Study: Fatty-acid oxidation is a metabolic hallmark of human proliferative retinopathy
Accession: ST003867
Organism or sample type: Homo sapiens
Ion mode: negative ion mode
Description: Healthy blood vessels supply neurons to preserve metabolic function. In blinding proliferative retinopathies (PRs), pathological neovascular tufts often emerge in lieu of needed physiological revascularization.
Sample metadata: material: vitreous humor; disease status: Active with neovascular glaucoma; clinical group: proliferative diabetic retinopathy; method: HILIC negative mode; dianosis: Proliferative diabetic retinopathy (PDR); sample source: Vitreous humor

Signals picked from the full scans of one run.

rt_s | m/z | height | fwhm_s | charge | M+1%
482 | 253.021 | 1.6e6 | 276 | - | -
482 | 142.020 | 5.3e5 | 20 | - | -
482 | 105.019 | 1.5e6 | 7 | - | -
482 | 119.017 | 4.0e5 | 4 | - | -
482 | 145.014 | 3.9e5 | 12 | - | -
482 | 132.996 | 2.1e5 | 117 | - | -
482 | 142.999 | 2.0e5 | 3 | - | -
482 | 99.009 | 1.6e5 | 40 | - | -
483 | 172.951 | 2.3e5 | 4 | - | -
484 | 108.996 | 9.8e5 | 9 | - | -
484 | 142.999 | 2.2e5 | 3 | - | -
484 | 115.004 | 6.1e5 | 2 | 1 | 4
484 | 172.951 | 2.5e5 | 3 | - | -
485 | 175.050 | 1.6e5 | 5 | - | -
485 | 117.019 | 4.5e5 | 14 | - | -
486 | 175.035 | 1.7e5 | 12 | - | -
486 | 105.019 | 1.4e6 | 1 | - | -
486 | 115.004 | 5.4e5 | 1 | - | -
487 | 172.966 | 2.8e5 | 17 | - | -
487 | 313.042 | 2.4e5 | 179 | - | -
487 | 115.004 | 5.4e5 | 1 | - | -
487 | 175.050 | 1.6e5 | 9 | - | -
488 | 145.014 | 3.6e5 | 26 | - | -
488 | 119.017 | 4.1e5 | 4 | - | -
488 | 175.037 | 1.4e5 | 5 | - | -
488 | 212.067 | 2.8e5 | 27 | - | -
490 | 108.996 | 8.0e5 | 1 | - | -
490 | 172.950 | 3.0e5 | 7 | - | -
490 | 105.019 | 1.5e6 | 7 | - | -
490 | 142.999 | 2.0e5 | 10 | - | -
490 | 108.996 | 8.5e5 | 2 | - | -
490 | 212.065 | 3.3e5 | 48 | - | -
490 | 172.951 | 2.7e5 | 8 | - | -
491 | 73.029 | 1.5e5 | 15 | - | -
493 | 119.017 | 4.0e5 | 5 | - | -
493 | 122.033 | 1.9e5 | 6 | - | -
493 | 108.996 | 7.9e5 | 1 | - | -
494 | 105.019 | 1.5e6 | 20 | - | -
494 | 116.929 | 3.4e5 | 29 | - | -
494 | 175.050 | 1.5e5 | 16 | - | -
495 | 108.996 | 8.9e5 | 4 | - | -
495 | 115.004 | 5.8e5 | 8 | - | -
495 | 214.082 | 1.8e5 | 58 | - | -
496 | 95.980 | 4.6e5 | 17 | - | -
496 | 255.017 | 1.4e5 | 123 | - | -
496 | 155.947 | 6.4e5 | 92 | - | -
496 | 172.951 | 2.6e5 | 5 | - | -
497 | 179.035 | 6.0e5 | 8 | - | -
497 | 212.089 | 1.4e5 | 11 | - | -
498 | 119.017 | 4.1e5 | 14 | - | -
498 | 135.045 | 2.4e5 | 6 | - | -
498 | 115.004 | 4.9e5 | 5 | - | -
498 | 254.982 | 1.4e5 | 4 | - | -
499 | 108.996 | 9.1e5 | 4 | - | -
499 | 177.040 | 8.3e5 | 64 | - | -
499 | 95.980 | 4.6e5 | 5 | - | -
499 | 112.937 | 3.9e5 | 2 | - | -
499 | 212.086 | 3.1e5 | 27 | - | -
499 | 175.051 | 1.8e5 | 11 | - | -
501 | 121.030 | 5.3e5 | 8 | - | -
501 | 112.937 | 5.2e5 | 4 | - | -
502 | 115.004 | 4.4e5 | 5 | - | -
505 | 471.159 | 4.5e5 | 8 | - | -
505 | 108.996 | 7.9e5 | 4 | - | -
505 | 117.019 | 4.6e5 | 6 | - | -
505 | 116.929 | 4.5e5 | 13 | - | -
505 | 142.020 | 4.3e5 | 10 | - | -
505 | 472.163 | 1.3e5 | 8 | - | -
506 | 172.950 | 3.0e5 | 11 | - | -
507 | 115.004 | 4.0e5 | 1 | - | -
508 | 89.024 | 1.5e6 | 1 | - | -
508 | 135.030 | 4.3e5 | 12 | - | -
508 | 635.360 | 1.2e5 | 24 | 1 | 22
508 | 115.004 | 4.2e5 | 3 | - | -
508 | 108.996 | 7.8e5 | 2 | - | -
509 | 116.929 | 4.6e5 | 2 | - | -
509 | 71.014 | 2.0e5 | 32 | - | -
509 | 121.030 | 4.0e5 | 23 | - | -
509 | 172.964 | 3.1e5 | 3 | - | -
509 | 172.951 | 3.1e5 | 14 | - | -
509 | 175.036 | 1.6e5 | 17 | - | -
510 | 212.089 | 1.3e5 | 3 | - | -
511 | 89.024 | 1.5e6 | 1 | - | -
511 | 172.952 | 2.8e5 | 4 | - | -
511 | 78.959 | 8.2e5 | 2 | - | -
511 | 142.999 | 2.1e5 | 13 | - | -
511 | 116.929 | 5.1e5 | 2 | - | -
511 | 142.020 | 3.9e5 | 5 | - | -
511 | 129.019 | 1.5e5 | 22 | - | -
512 | 119.017 | 4.4e5 | 6 | - | -
512 | 115.004 | 4.4e5 | 3 | - | -
512 | 212.066 | 2.7e5 | 22 | - | -
512 | 133.014 | 1.8e5 | 88 | - | -
513 | 178.973 | 2.4e5 | 8 | - | -
513 | 88.988 | 1.7e5 | 7 | - | -
514 | 174.947 | 1.4e6 | 7 | - | -
514 | 78.959 | 1.4e6 | 3 | - | -
514 | 115.004 | 3.9e5 | 2 | - | -
514 | 108.996 | 8.2e5 | 3 | - | -
515 | 135.030 | 4.1e5 | 6 | 1 | 5
515 | 89.024 | 1.6e6 | 7 | - | -
515 | 142.999 | 1.9e5 | 4 | - | -
516 | 145.014 | 2.9e5 | 12 | - | -
517 | 175.037 | 1.2e5 | 4 | - | -
517 | 116.929 | 5.9e5 | 2 | - | -
518 | 117.019 | 4.4e5 | 22 | - | -
518 | 108.996 | 7.8e5 | 3 | - | -
518 | 172.950 | 2.8e5 | 7 | - | -
518 | 175.035 | 1.5e5 | 8 | - | -
519 | 115.004 | 4.4e5 | 7 | - | -
519 | 172.950 | 2.7e5 | 3 | - | -
519 | 105.019 | 1.4e6 | 2 | - | -
520 | 108.996 | 7.2e5 | 1 | - | -
520 | 116.929 | 6.6e5 | 3 | - | -
520 | 95.980 | 5.1e5 | 36 | - | -
520 | 172.950 | 2.9e5 | 5 | - | -
520 | 212.085 | 2.5e5 | 5 | - | -
521 | 116.929 | 6.3e5 | 2 | - | -
522 | 135.030 | 4.4e5 | 33 | - | -
522 | 212.064 | 3.2e5 | 7 | - | -
522 | 175.035 | 1.5e5 | 6 | - | -
524 | 108.996 | 8.3e5 | 5 | - | -
524 | 172.951 | 3.2e5 | 3 | - | -
524 | 212.085 | 2.5e5 | 7 | - | -
526 | 119.017 | 4.1e5 | 11 | - | -
526 | 156.998 | 1.4e5 | 97 | - | -
526 | 108.996 | 7.4e5 | 3 | - | -
526 | 156.001 | 1.8e5 | 85 | - | -
526 | 142.999 | 1.9e5 | 12 | - | -
528 | 89.024 | 1.5e6 | 4 | 1 | 5
528 | 175.035 | 1.7e5 | 8 | - | -
528 | 172.950 | 3.6e5 | 9 | - | -
528 | 212.065 | 3.0e5 | 24 | - | -
528 | 71.014 | 1.7e5 | 23 | - | -
529 | 108.996 | 7.4e5 | 4 | - | -
529 | 89.024 | 1.5e6 | 1 | - | -
529 | 142.999 | 1.5e5 | 10 | - | -
530 | 115.004 | 4.4e5 | 20 | - | -
530 | 73.029 | 1.4e5 | 50 | - | -
530 | 172.968 | 1.4e5 | 9 | - | -
530 | 286.105 | 1.3e5 | 7 | - | -
531 | 142.020 | 3.7e5 | 7 | - | -
531 | 175.036 | 1.5e5 | 7 | - | -
532 | 212.085 | 2.6e5 | 3 | - | -
532 | 172.951 | 3.4e5 | 19 | - | -
534 | 108.996 | 6.3e5 | 2 | - | -
534 | 108.996 | 6.9e5 | 5 | - | -
534 | 116.929 | 1.3e6 | 10 | - | -
534 | 117.019 | 3.7e5 | 7 | - | -
537 | 175.035 | 1.4e5 | 9 | - | -
537 | 192.911 | 1.7e5 | 9 | - | -
538 | 108.996 | 7.2e5 | 6 | - | -
538 | 158.939 | 1.3e5 | 9 | - | -
538 | 273.883 | 1.3e5 | 9 | - | -
539 | 142.020 | 3.3e5 | 7 | - | -
539 | 212.067 | 2.5e5 | 17 | - | -
539 | 196.903 | 1.4e5 | 11 | - | -
539 | 272.883 | 5.0e5 | 12 | - | -
539 | 195.906 | 4.7e5 | 11 | - | -
539 | 121.030 | 3.0e5 | 47 | - | -
540 | 212.085 | 2.6e5 | 11 | - | -
540 | 117.929 | 2.8e5 | 9 | - | -
540 | 172.968 | 1.5e5 | 13 | - | -
540 | 89.024 | 1.6e6 | 4 | - | -
541 | 254.020 | 1.7e5 | 29 | - | -
541 | 175.035 | 1.2e5 | 4 | - | -
542 | 418.105 | 3.6e5 | 15 | - | -
542 | 142.020 | 3.2e5 | 10 | - | -
542 | 89.024 | 1.4e6 | 1 | - | -
542 | 172.950 | 2.9e5 | 6 | - | -
544 | 89.024 | 1.3e6 | 1 | - | -
544 | 212.086 | 2.8e5 | 20 | - | -
545 | 173.961 | 1.4e5 | 58 | - | -
545 | 175.036 | 1.3e5 | 6 | - | -
546 | 108.996 | 5.7e5 | 1 | - | -
547 | 212.065 | 2.7e5 | 8 | - | -
547 | 175.036 | 1.5e5 | 7 | - | -
547 | 172.951 | 3.4e5 | 8 | - | -
549 | 89.024 | 1.5e6 | 4 | - | -
549 | 115.004 | 3.9e5 | 9 | - | -
550 | 105.019 | 1.2e6 | 11 | - | -
550 | 95.980 | 5.6e5 | 11 | - | -
550 | 127.001 | 1.4e5 | 8 | - | -
550 | 172.951 | 3.4e5 | 8 | - | -
551 | 136.991 | 3.3e5 | 91 | - | -
551 | 108.996 | 6.3e5 | 2 | - | -
551 | 213.074 | 1.8e5 | 2 | - | -
552 | 89.024 | 1.2e6 | 1 | - | -
552 | 212.065 | 2.6e5 | 17 | - | -
553 | 119.017 | 4.0e5 | 2 | - | -
553 | 172.952 | 3.3e5 | 3 | - | -
553 | 142.020 | 3.3e5 | 9 | - | -
553 | 172.968 | 1.3e5 | 2 | - | -
554 | 172.948 | 1.9e5 | 2 | - | -
554 | 89.024 | 1.5e6 | 4 | - | -
555 | 156.944 | 5.7e5 | 125 | - | -
555 | 291.021 | 1.8e5 | 99 | - | -
556 | 172.950 | 3.2e5 | 5 | - | -
556 | 89.024 | 1.4e6 | 1 | - | -
556 | 108.996 | 6.1e5 | 7 | - | -
